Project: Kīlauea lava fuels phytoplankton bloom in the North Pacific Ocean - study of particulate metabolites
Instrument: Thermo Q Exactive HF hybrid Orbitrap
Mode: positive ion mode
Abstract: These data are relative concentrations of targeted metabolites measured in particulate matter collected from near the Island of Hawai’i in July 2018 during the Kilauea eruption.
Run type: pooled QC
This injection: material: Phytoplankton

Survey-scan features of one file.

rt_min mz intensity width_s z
4.97 171.0649 3.3e4 4 -
4.98 119.0857 3.7e4 10 -
4.98 111.0236 3.4e4 11 -
4.99 185.1172 3.8e4 6 -
4.99 188.5634 1.8e5 22 -
4.99 595.4057 4.8e4 2 -
5.00 111.5411 2.4e5 87 -
5.01 608.3857 1.3e5 3 1
5.01 313.1547 3.5e4 3 -
5.02 111.5380 4.1e4 6 -
5.03 156.9907 3.0e5 3 -
5.03 102.0415 5.2e4 9 -
5.03 550.3258 4.0e4 2 -
5.05 123.0458 7.1e4 2 -
5.07 162.9982 4.8e4 151 -
5.09 123.0458 7.2e4 2 -
5.09 622.3644 4.6e4 2 -
5.09 176.9916 5.8e4 192 -
5.09 214.9850 3.5e4 7 -
5.10 137.9876 1.9e5 354 -
5.10 180.9898 1.8e5 292 -
5.10 170.9609 8.3e4 58 -
5.10 292.8854 4.9e4 7 -
5.10 197.0199 4.9e4 2 -
5.10 90.0089 3.8e4 6 -
5.11 156.9907 4.6e5 6 -
5.11 141.9835 1.2e5 4 -
5.11 312.9430 1.0e5 8 -
5.11 111.5222 8.8e4 102 -
5.11 302.9143 7.4e4 50 -
5.11 244.9574 6.7e4 2 -
5.11 99.0141 6.3e4 5 -
5.11 113.0170 6.2e4 18 -
5.11 185.9647 5.8e4 2 -
5.11 173.9597 5.0e4 52 -
5.11 112.5197 4.4e4 3 -
5.11 111.5378 4.4e4 3 -
5.11 174.9990 4.4e4 3 -
5.11 185.1172 4.3e4 8 -
5.11 97.9692 3.8e4 8 -
5.11 108.0232 3.3e4 5 -
5.12 169.9773 6.3e5 502 -
5.12 222.5703 5.7e4 3 -
5.13 245.1384 6.0e4 2 -
5.13 123.0458 8.1e4 1 -
5.13 94.5472 5.6e4 9 -
5.13 227.1278 3.9e4 2 -
5.14 102.0415 5.1e4 14 -
5.15 222.5721 4.6e4 2 -
5.15 123.0458 8.3e4 4 -
5.16 171.1015 8.0e4 6 -
5.16 268.0857 5.6e4 3 -
5.16 309.1122 5.6e4 3 -
5.17 195.0814 6.4e4 6 -
5.17 155.0597 4.1e4 3 -
5.18 111.0206 7.7e5 6 -
5.18 108.0232 3.3e4 2 -
5.19 197.0201 3.3e4 8 -
5.19 214.9858 3.3e4 4 -
5.21 222.5723 5.4e4 5 -
5.21 652.4116 4.1e4 3 -
5.22 111.5379 3.9e4 9 -
5.22 156.9907 3.3e5 4 -
5.22 99.0141 6.3e4 7 -
5.23 185.1170 4.4e4 4 -
5.24 123.0458 8.0e4 4 -
5.24 111.0206 7.0e5 2 -
5.25 296.9708 1.6e5 293 -
5.25 342.8124 3.4e4 36 -
5.26 143.0605 3.4e4 20 -
5.27 102.0421 4.4e4 15 -
5.28 156.9906 3.0e5 2 -
5.28 99.0138 4.4e4 3 -
5.29 123.0457 7.7e4 3 -
5.30 111.0206 6.8e5 3 -
5.32 184.1332 5.9e4 3 -
5.32 172.9962 3.7e4 10 -
5.33 185.1171 3.6e4 3 -
5.33 190.9931 3.6e4 124 -
5.34 130.0864 3.3e4 98 -
5.34 111.0206 6.9e5 2 -
5.34 150.0852 5.7e4 4 -
5.35 156.9907 3.1e5 5 -
5.35 123.0458 8.2e4 5 -
5.35 211.0965 7.9e4 4 -
5.35 233.0785 7.7e4 4 -
5.35 111.5378 4.2e4 7 -
5.35 149.0598 2.2e5 4 1
5.35 99.0140 4.9e4 2 -
5.36 98.0140 3.5e4 3 -
5.36 102.0276 5.1e4 2 -
5.36 357.2357 4.7e4 2 -
5.39 156.9907 3.2e5 3 -
5.39 188.5634 1.8e5 10 -
5.40 99.0141 6.3e4 5 -
5.40 97.0401 3.5e4 77 -
5.40 95.0496 6.9e5 14 -
5.41 123.0458 7.9e4 3 -
5.42 151.0915 5.2e4 4 -
5.44 188.5634 1.8e5 13 -
5.45 156.9907 3.2e5 3 -
5.45 364.2255 3.4e4 2 -
5.45 281.1748 4.9e4 3 -
5.46 123.0458 8.5e4 4 -
5.46 344.2069 6.6e4 3 -
5.46 172.9955 3.6e4 7 -
5.47 316.1756 1.1e5 3 -
5.47 99.0140 5.5e4 1 -
5.47 111.5380 4.4e4 8 -
5.48 185.1172 3.3e4 8 -
5.50 222.5722 3.9e4 2 -
5.51 111.0234 3.3e4 6 -
5.51 156.9907 3.2e5 3 -
5.51 171.0057 2.3e5 553 -
5.52 379.2489 3.9e4 2 -
5.52 172.9961 3.5e4 6 -
5.53 102.0410 4.8e4 10 -
5.54 185.1171 3.3e4 3 -
5.55 197.0202 3.4e4 15 -
5.55 585.4001 6.0e4 2 1
5.55 170.9804 3.3e4 3 -
5.56 156.9907 3.4e5 4 -
5.57 193.1275 3.4e4 3 -
5.58 99.0141 5.3e4 3 -
5.58 214.9862 3.9e4 19 -
5.59 200.9913 6.9e4 257 -
5.59 111.5377 3.8e4 4 -
5.59 303.8838 1.2e5 3 -
5.59 170.4693 7.0e4 2 -
5.59 275.8889 4.4e4 7 -
5.59 132.0353 3.5e4 26 -
5.60 114.9673 3.4e4 37 -
5.60 123.0458 1.1e5 10 -
5.62 156.9907 3.3e5 5 -
5.62 339.1580 4.4e4 2 -
5.62 112.5197 3.9e4 4 -
5.63 102.0414 6.1e4 18 -
5.65 188.5634 1.8e5 3 -
5.66 102.0273 4.2e4 4 -
5.67 249.0952 5.4e4 3 -
5.67 171.1015 4.5e4 17 -
5.67 118.1229 4.2e4 6 -
5.68 111.0206 7.5e5 2 -
5.69 123.0458 9.0e4 4 -
5.69 197.0201 3.7e4 7 -
5.70 255.2180 4.9e4 3 -
5.70 111.5378 4.6e4 4 -
5.70 99.0141 4.7e4 7 -
5.71 156.9907 3.1e5 3 -
5.71 172.9963 3.3e4 12 -
5.72 111.0206 7.8e5 3 -
5.72 185.1170 3.3e4 4 -
5.73 123.0458 1.0e5 5 -
5.73 102.0271 4.6e4 3 -
5.73 111.5374 4.0e4 14 -
5.74 711.0697 3.4e4 16 -
5.75 156.9906 3.3e5 4 -
5.77 111.0920 6.5e4 2 -
5.78 218.2114 7.1e4 61 -
5.78 129.5551 3.4e4 31 -
5.78 185.1170 3.9e4 4 -
5.79 99.0141 6.3e4 9 -
5.79 102.0275 6.0e4 6 -
5.80 111.0206 7.9e5 8 -
5.80 156.9906 3.4e5 1 -
5.80 112.5197 3.3e4 10 -
5.81 222.5705 6.0e4 16 -
5.82 187.1264 4.0e4 17 -
5.83 95.0496 7.9e5 14 -
5.83 196.0480 4.0e5 17 -
5.83 278.0272 2.5e5 23 -
5.83 339.0687 2.5e5 21 -
5.83 279.1592 1.3e5 23 -
5.83 370.0665 1.1e5 22 -
5.83 189.0597 9.7e4 4 -
5.83 216.0937 9.3e4 12 -
5.83 172.1526 6.2e4 23 -
5.83 274.0895 5.5e4 6 -
5.83 186.1853 5.2e4 23 -
5.83 119.0856 3.7e4 4 -
5.83 101.0795 3.6e4 69 -
5.83 134.0965 3.5e4 18 -
5.83 380.0952 7.7e4 21 -
5.83 214.0640 4.3e4 27 -
5.84 149.0234 4.4e5 23 -
5.84 123.0458 9.5e4 4 -
5.84 171.1015 4.0e4 11 -
5.84 105.0339 3.8e4 10 -
5.84 216.0962 1.0e5 16 -
5.84 112.5199 3.4e4 3 -
5.85 156.9906 3.1e5 5 -
5.85 329.0398 3.3e4 22 -
5.86 293.9994 8.9e4 21 -
5.86 176.5537 7.4e4 7 -
5.86 198.1853 4.1e4 22 -
5.86 190.0582 3.7e4 33 -
5.86 150.1277 3.3e4 17 -
5.86 157.0860 5.3e4 32 -
5.86 111.0236 4.0e4 6 -
5.86 128.1072 3.4e4 58 -
